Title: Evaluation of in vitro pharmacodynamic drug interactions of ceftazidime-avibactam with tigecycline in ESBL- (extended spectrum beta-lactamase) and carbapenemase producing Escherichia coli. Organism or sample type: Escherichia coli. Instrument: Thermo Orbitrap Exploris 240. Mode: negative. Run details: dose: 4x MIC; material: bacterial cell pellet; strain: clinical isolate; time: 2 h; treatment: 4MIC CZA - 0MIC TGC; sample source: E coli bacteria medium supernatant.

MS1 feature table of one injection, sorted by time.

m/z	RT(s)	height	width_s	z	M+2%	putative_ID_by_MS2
717.4707	51	4.1e6	6	1	-	PG 32:2, C38H71O10P [M-H]-
155.0715	51	3.4e6	4	1	-
299.2592	51	3.3e6	4	1	-
707.4868	51	2.6e6	11	-	-
113.0609	51	2.4e6	6	-	-
185.1548	52	1.8e7	3	1	-
693.4708	52	9.3e6	10	1	10
73.0296	52	4.3e6	6	-	-
731.4862	52	3.2e6	8	1	-
271.2279	53	2.7e6	4	-	-
311.1865	53	6.5e6	3	1	-
171.1392	54	5.6e7	3	1	-	C10H19O2-
293.1758	54	7.4e6	4	1	-	C17H25O4-
749.5235	54	6.5e6	12	1	-
714.5073	55	2.0e7	11	1	-	PE 34:2, C39H74NO8P [M-H]-
742.5386	55	7.1e6	14	1	10
728.5229	55	5.7e6	14	1	-	PE 35:2, C40H76NO8P [M-H]-
309.1707	55	4.3e6	3	1	-	C17H25O5-
686.4759	55	3.8e6	9	1	-
690.4984	55	3.4e6	12	-	-
762.5364	55	3.4e6	14	1	-
157.1235	55	1.4e8	3	1	1
688.4917	55	5.2e7	13	-	-	PE 32:1, C37H72NO8P [M-H]-
717.5264	55	1.0e7	14	-	-
509.2885	55	7.2e6	3	1	5
481.2574	55	3.4e6	3	1	-	LPG 16:1, C22H43O9P [M-H]-
674.4760	55	3.2e6	12	-	-	PE 31:1, C36H70NO8P [M-H]-
213.1497	55	2.9e6	3	-	-
478.2941	56	1.1e7	2	1	-	LPE 18:1, C23H46NO7P [M-H]-
450.2630	56	9.7e6	2	1	-	LPE 16:1, C21H42NO7P [M-H]-
452.2786	56	9.1e6	2	1	-
464.2785	56	6.8e6	2	1	-	LPE 17:1, C22H44NO7P [M-H]-
249.1133	56	4.9e6	2	1	-	C14H17O4-
253.1446	56	4.9e6	2	1	-
483.2730	56	2.6e6	2	1	-
265.0750	56	2.5e6	3	1	-
689.4951	57	2.2e7	13	-	-
660.4606	57	5.6e6	10	-	-
700.4916	57	3.2e6	14	-	-	PE 33:2, C38H72NO8P [M-H]-
662.4764	58	1.2e7	13	1	-	PE 30:0, C35H70NO8P [M-H]-
702.5073	58	2.6e7	14	1	10	PE 33:1, C38H74NO8P [M-H]-
716.5232	58	2.3e7	14	-	-	PE 34:1, C39H76NO8P [M-H]-
73.0295	61	4.2e6	9	1	-
60.0172	61	2.7e6	11	-	-
143.1079	66	4.3e6	5	1	-
253.1447	66	2.5e6	4	1	-
249.1133	66	2.5e6	4	1	-	C14H17O4-
60.0172	70	2.9e6	7	-	-
73.0295	71	3.2e6	3	-	-
60.0172	73	2.9e6	8	-	-
106.0412	73	4.7e6	2	-	-	C5H4N3-
158.1269	73	4.5e6	5	1	-
73.0295	73	3.1e6	6	-	-
157.1235	74	4.3e7	6	1	-
106.0411	75	7.1e6	3	-	-	C5H4N3-
106.0411	78	3.1e7	3	1	-	C5H4N3-
61.9884	78	8.1e6	4	-	-
83.0251	78	6.5e6	4	-	-	C3H3N2O-
325.1844	78	4.0e6	9	1	2	C18H29O3S-
339.2001	78	2.4e6	15	1	-
311.1687	79	4.8e6	10	1	4	C17H27O3S-
143.1078	80	8.5e6	3	-	-
61.9884	80	8.5e6	4	-	-
143.1078	82	1.8e7	2	1	-
61.9884	82	8.8e6	6	-	-
73.0295	84	2.9e6	11	-	-
83.0251	85	6.9e6	3	-	-	C3H3N2O-
106.0411	87	7.4e7	5	1	-	C5H4N3-
293.1759	87	2.3e7	6	1	1
107.0364	87	6.9e6	2	-	-
145.0521	87	4.1e6	2	1	-	C7H5N4-
106.0411	87	4.8e7	3	1	-	C5H4N3-
65.0146	87	1.2e7	3	1	-
311.1865	87	3.2e6	7	1	-
309.1707	87	2.6e6	6	1	-	C17H25O5-
61.9884	88	9.1e6	8	-	-
129.0922	88	9.4e6	3	1	-
249.1133	90	5.2e6	6	1	-	C14H17O4-
106.0411	91	4.7e7	3	1	-	C5H4N3-
101.0608	91	3.6e6	6	1	-	C5H9O2-
145.0521	91	3.3e6	2	-	-	C7H5N4-
747.5174	91	1.2e8	6	1	10	PG 34:1, C40H77O10P [M-H]-
719.4862	91	1.2e8	6	1	8	PG 32:1, C38H73O10P [M-H]-
745.5018	91	4.4e7	6	1	-	PG 34:2, C40H75O10P [M-H]-
773.5328	91	3.2e7	7	1	12	PG 36:2, C42H79O10P [M-H]-
761.5331	91	1.4e7	7	1	13	PG 35:1, C41H79O10P [M-H]-
759.5171	91	8.9e6	6	1	-	PG 35:2, C41H77O10P [M-H]-
83.0251	91	8.0e6	3	-	-	C3H3N2O-
107.0364	91	5.1e6	3	-	-
83.0584	91	5.0e6	5	-	-
733.5018	92	5.3e7	6	1	10	PG 33:1, C39H75O10P [M-H]-
693.4707	92	2.1e7	5	1	9
691.4548	92	7.3e6	5	1	-	PG 30:1, C36H69O10P [M-H]-
705.4705	92	7.2e6	5	1	-	PG 31:1, C37H71O10P [M-H]-
707.4866	92	6.7e6	5	1	16
717.4707	92	5.3e6	6	1	-	PG 32:2, C38H71O10P [M-H]-
731.4862	92	4.9e6	6	1	-	PG 33:2, C39H73O10P [M-H]-
79.9438	92	4.9e6	6	-	-
115.0765	92	4.3e6	3	-	-
73.0295	92	3.2e6	4	-	-
665.4393	92	2.5e6	4	1	-	PG 28:0, C34H67O10P [M-H]-
845.6570	93	4.2e6	4	1	20
742.5386	93	5.2e6	4	1	11
165.0228	93	5.0e6	3	-	-	C5H9O4S-
688.4917	94	3.6e7	4	1	6
702.5074	94	2.0e7	4	1	10	PE 33:1, C38H74NO8P [M-H]-
716.5232	94	1.9e7	4	1	10	PE 34:1, C39H76NO8P [M-H]-
253.1446	94	1.2e7	4	1	-
714.5073	94	1.1e7	4	1	-	PE 34:2, C39H74NO8P [M-H]-
209.1548	94	4.3e6	4	1	-	C13H21O2-
728.5229	94	3.6e6	4	1	-	PE 35:2, C40H76NO8P [M-H]-
171.1028	95	3.0e7	3	1	-	C9H15O3-
509.2886	95	2.9e7	3	1	4
265.0750	95	1.6e7	3	1	3
115.0765	95	1.5e7	3	1	-
481.2574	95	1.3e7	3	1	-	LPG 16:1, C22H43O9P [M-H]-
242.1763	95	1.3e7	3	1	-	C13H24NO3-
483.2731	95	1.1e7	3	1	-
662.4765	95	1.0e7	4	1	6	PE 30:0, C35H70NO8P [M-H]-
177.0922	95	6.8e6	3	1	-
495.2731	95	5.3e6	3	1	-	LPG 17:1, C23H45O9P [M-H]-
660.4607	95	3.6e6	4	1	-
173.1184	95	3.4e6	3	-	-
187.1341	95	3.0e6	3	-	-	C10H19O3-
478.2942	95	2.1e7	4	1	4	LPE 18:1, C23H46NO7P [M-H]-
464.2786	95	1.3e7	4	1	3	LPE 17:1, C22H44NO7P [M-H]-
450.2631	96	1.8e7	5	1	4	LPE 16:1, C21H42NO7P [M-H]-
452.2787	96	1.4e7	6	1	3	LPE 16:0, C21H44NO7P [M-H]-
73.0296	96	3.9e6	2	-	-
111.0201	97	4.3e6	4	-	-
60.0173	98	2.9e6	3	-	-
111.0201	100	5.9e6	4	-	-
60.0172	100	3.1e6	7	-	-
165.0558	101	5.2e7	4	1	1
106.0412	101	5.3e6	2	1	-	C5H4N3-
166.0592	101	5.2e6	4	1	-
83.0251	101	2.4e6	4	1	-	C3H3N2O-
111.0201	102	3.5e7	4	1	-
73.0296	102	7.8e6	7	-	-
73.0296	105	8.9e6	2	1	-
60.0173	105	2.8e6	4	-	-
73.0295	106	8.4e6	4	-	-
73.0295	110	7.4e6	9	-	-
106.0411	113	4.5e6	3	1	-	C5H4N3-
60.0174	116	2.8e6	3	-	-
106.0412	118	2.4e6	3	-	-	C5H4N3-
60.0173	121	3.0e6	4	-	-
60.0173	123	2.9e6	9	-	-
60.0173	133	3.0e6	10	-	-
134.0474	138	3.7e6	4	-	-	C5H5N5 [M-H]-
106.0412	138	4.1e6	4	-	-	C5H4N3-
61.9884	138	2.7e6	9	-	-
134.0474	140	5.4e6	4	1	-	C5H5N5 [M-H]-
60.0174	141	2.6e6	2	1	-
60.0172	144	3.0e6	5	-	-
61.9884	146	3.0e6	5	-	-
302.0663	146	3.1e6	7	1	30
326.1109	147	4.4e6	6	1	1
60.0174	151	2.7e6	3	1	-
60.0173	153	2.8e6	3	-	-
60.0173	154	2.8e6	4	-	-
60.0173	158	2.7e6	2	1	-
61.9884	159	3.0e6	8	-	-
60.0173	161	2.8e6	4	-	-
135.0314	165	5.2e6	4	-	-	C5H3N4O-
121.0296	165	2.6e6	4	-	-
340.1882	167	4.1e6	9	1	1	C16H26N3O5-
61.9884	167	3.6e6	8	-	-
279.0391	167	3.0e6	6	1	29
243.0624	167	2.5e6	6	1	1
376.1651	167	2.4e6	9	1	32
106.0412	167	3.6e6	8	1	-	C5H4N3-
60.0173	167	2.9e6	11	-	-
403.1841	167	2.9e6	9	1	2
306.0581	167	2.8e6	6	1	2
135.0314	168	1.1e7	6	1	-	C5H3N4O-
121.0296	168	5.2e6	4	1	1
61.9884	168	3.5e6	4	-	-
121.0296	171	4.2e6	3	-	-
61.9884	171	3.6e6	7	-	-
60.0174	175	2.8e6	2	-	-
60.0173	176	2.9e6	7	-	-
61.9884	181	3.2e6	5	-	-
60.0173	183	2.9e6	9	-	-
61.9884	184	3.0e6	3	-	-
61.9884	186	3.4e6	3	-	-
60.0173	190	2.8e6	6	1	-
61.9884	190	4.5e6	2	-	-
61.9884	192	5.0e6	26	-	-
60.0174	195	2.8e6	3	-	-
60.0174	197	2.7e6	3	-	-
60.0174	208	2.6e6	3	-	-
61.9884	214	3.4e6	4	-	-
60.0173	214	2.6e6	2	1	-
61.9884	218	3.7e6	3	-	-
60.0172	218	2.8e6	6	-	-
60.0173	220	2.7e6	2	-	-
151.0263	221	1.4e7	3	-	-
61.9884	224	4.9e6	9	-	-
151.0263	225	2.4e7	6	1	-
